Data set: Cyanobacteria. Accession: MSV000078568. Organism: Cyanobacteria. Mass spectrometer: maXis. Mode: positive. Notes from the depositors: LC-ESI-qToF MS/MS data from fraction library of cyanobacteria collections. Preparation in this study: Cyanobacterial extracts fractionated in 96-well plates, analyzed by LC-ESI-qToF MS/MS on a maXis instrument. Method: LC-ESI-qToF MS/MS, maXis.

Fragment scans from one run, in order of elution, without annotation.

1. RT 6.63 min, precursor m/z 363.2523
(129.0540,3);(157.0486,3);(157.0985,3);(171.1135,6);(177.1090,3);(191.1642,3);(197.0510,3);(203.1775,3);(225.1286,3);(226.9506,9);(237.0056,5);(247.2093,3);(257.1523,3);(257.2034,3);(268.2912,4);(286.3095,12);(304.1168,3);(305.3607,3);(313.1799,4);(347.2091,3);(361.2374,9);(363.2504,100)

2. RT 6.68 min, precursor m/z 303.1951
(97.9919,5);(123.1119,5);(131.0811,5);(133.1010,5);(144.0308,5);(171.1214,5);(200.1590,5);(201.0780,5);(218.1861,6);(235.9101,7);(242.9843,5);(250.1630,5);(257.1939,6);(261.2540,5);(265.1464,5);(277.1293,5);(280.1826,6);(282.1483,5);(300.8907,7);(301.0974,5);(301.1441,16);(303.1939,100)

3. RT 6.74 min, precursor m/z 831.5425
(149.0326,4);(199.9622,3);(315.1031,3);(317.2018,3);(319.1721,3);(341.1464,3);(357.2122,3);(357.3928,3);(359.2191,100);(360.2257,19);(361.2273,4);(375.2498,3);(392.2245,3);(416.8409,3);(422.9954,3);(494.2818,3);(495.3058,13);(496.3099,8);(497.3162,4);(529.7426,4);(768.4130,3);(829.5210,5)

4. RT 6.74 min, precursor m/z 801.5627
(145.0936,7);(212.9441,7);(213.1242,6);(270.9029,5);(288.9187,6);(295.1224,6);(313.1841,6);(321.0845,5);(327.9433,6);(356.8549,7);(359.2177,100);(360.2238,40);(361.2286,14);(462.3037,8);(463.3091,10);(465.3312,14);(466.3355,5);(467.2965,6);(481.2751,6);(495.3178,5);(683.4269,5);(738.4868,6)

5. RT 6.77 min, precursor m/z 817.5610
(157.0988,5);(202.1635,4);(213.2287,5);(223.1267,4);(302.1941,5);(345.2057,5);(347.2217,13);(348.2187,5);(359.2190,100);(359.2840,8);(360.2248,14);(363.1597,5);(409.9452,5);(489.2545,5);(491.2817,5);(493.2866,4);(495.5702,5);(509.2793,4);(541.9005,8);(621.1044,5);(814.5527,4);(815.5098,11)

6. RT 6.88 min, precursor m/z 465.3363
(166.9988,7);(172.0625,8);(196.1078,10);(219.1631,7);(253.0356,9);(257.9220,9);(277.1954,8);(280.0358,10);(291.0228,11);(312.2085,8);(320.0823,9);(381.1477,8);(381.3071,7);(387.1604,18);(405.3232,7);(406.3256,10);(407.3317,9);(422.8184,7);(462.3065,16);(463.2708,21);(463.3152,29);(465.3336,100)

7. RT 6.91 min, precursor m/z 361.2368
(147.1196,7);(151.1073,7);(181.1692,8);(183.0682,8);(192.1125,6);(193.0787,11);(207.0862,6);(231.1051,9);(233.1171,26);(233.1460,6);(253.1408,7);(273.1648,13);(277.9223,7);(284.1449,7);(286.3063,7);(317.2082,13);(326.3666,6);(341.2164,7);(343.2046,8);(347.2021,8);(359.2159,11);(361.2336,100)

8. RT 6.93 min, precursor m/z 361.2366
(149.0202,3);(150.0279,5);(155.1068,4);(158.9627,5);(165.0168,6);(173.0300,7);(193.0859,4);(194.0870,5);(219.1369,4);(226.9572,5);(229.1152,5);(231.0927,4);(231.1650,4);(254.1548,6);(300.0974,5);(317.2074,7);(358.3752,4);(359.2208,33);(359.3742,3);(359.4362,5);(361.2336,100)

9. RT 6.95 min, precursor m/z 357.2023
(112.9196,55);(120.0920,58);(135.0415,65);(147.1143,59);(158.9627,75);(162.9015,60);(169.0139,53);(187.0562,51);(193.0845,57);(193.1177,59);(257.1047,57);(267.1485,58);(272.1883,54);(290.3547,58);(293.2071,88);(311.1658,54);(317.2086,100);(318.2019,48);(321.2518,52);(342.2240,49);(355.2800,88);(357.1992,100)

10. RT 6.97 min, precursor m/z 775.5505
(133.0849,4);(196.1079,7);(206.0930,4);(207.0962,11);(303.2013,4);(317.2079,100);(318.2113,25);(319.2135,7);(335.2215,22);(335.2601,4);(361.2403,4);(394.9048,4);(399.8165,4);(435.3475,4);(435.6673,4);(439.3224,4);(461.2994,5);(463.3118,10);(465.1469,4);(465.3401,4);(638.7869,5);(771.4726,4)

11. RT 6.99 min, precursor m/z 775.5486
(141.8348,5);(195.1006,5);(207.0966,5);(263.1205,5);(315.1893,6);(317.2089,100);(318.2099,15);(321.2415,6);(335.2164,24);(337.2249,5);(396.1881,5);(435.3484,5);(437.1983,5);(463.3232,9);(481.3450,6);(481.3756,7);(504.1318,7);(641.8755,6);(707.5024,6);(753.0207,6);(772.4913,6);(773.4808,5)

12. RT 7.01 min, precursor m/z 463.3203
(121.0669,3);(133.9842,2);(151.1100,3);(161.1308,2);(166.0874,3);(180.1125,2);(185.1178,2);(188.1577,3);(202.1296,3);(221.0771,4);(223.0940,2);(225.0604,3);(293.0949,3);(294.1795,2);(325.2456,2);(352.2580,4);(379.0610,3);(406.3265,3);(431.1888,3);(460.3568,3);(461.2985,4);(463.3162,100)
